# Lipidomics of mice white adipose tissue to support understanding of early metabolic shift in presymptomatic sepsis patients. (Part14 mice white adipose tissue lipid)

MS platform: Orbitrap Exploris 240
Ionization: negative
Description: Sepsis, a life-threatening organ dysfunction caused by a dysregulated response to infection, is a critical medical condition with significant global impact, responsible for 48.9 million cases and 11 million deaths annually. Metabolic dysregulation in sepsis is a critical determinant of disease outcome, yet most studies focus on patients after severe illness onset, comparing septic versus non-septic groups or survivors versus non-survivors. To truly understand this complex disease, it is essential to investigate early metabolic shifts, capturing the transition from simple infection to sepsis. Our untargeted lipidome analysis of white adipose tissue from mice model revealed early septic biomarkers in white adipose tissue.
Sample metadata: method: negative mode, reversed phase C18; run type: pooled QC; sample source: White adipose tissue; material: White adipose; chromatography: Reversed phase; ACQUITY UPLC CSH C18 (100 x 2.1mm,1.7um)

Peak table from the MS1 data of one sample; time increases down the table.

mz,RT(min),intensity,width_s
497.092,2.13,4.2e5,4
206.973,2.14,2.8e6,13
490.111,2.14,2.3e6,2
457.134,2.14,8.1e5,3
458.128,2.14,4.6e5,3
452.139,2.14,3.9e5,2
417.244,2.15,4.8e5,6
505.051,2.15,4.6e5,6
873.397,2.15,3.5e5,5
507.030,2.15,3.3e5,4
466.160,2.15,3.2e5,8
429.195,2.16,3.1e5,4
325.184,2.18,1.4e6,4
311.169,2.18,1.3e6,5
752.510,2.18,9.7e5,3
421.226,2.18,8.8e5,5
339.200,2.18,7.8e5,4
474.192,2.18,7.4e5,6
693.548,2.18,6.5e5,3
297.153,2.18,6.3e5,4
735.520,2.18,6.1e5,3
357.013,2.18,6.0e5,8
604.150,2.18,5.8e5,5
731.066,2.18,5.2e5,6
225.008,2.18,5.0e5,5
391.262,2.18,4.9e5,3
265.148,2.18,4.6e5,4
288.936,2.18,4.1e5,12
277.184,2.18,3.9e5,4
672.137,2.18,3.7e5,6
733.065,2.18,3.2e5,5
751.514,2.18,3.1e5,3
389.077,2.18,3.0e5,8
291.200,2.18,3.0e5,4
429.266,2.18,2.9e5,6
495.221,2.18,2.8e5,5
445.085,2.19,5.0e5,4
242.943,2.19,4.6e5,17
732.066,2.19,4.2e5,5
235.926,2.19,3.8e5,16
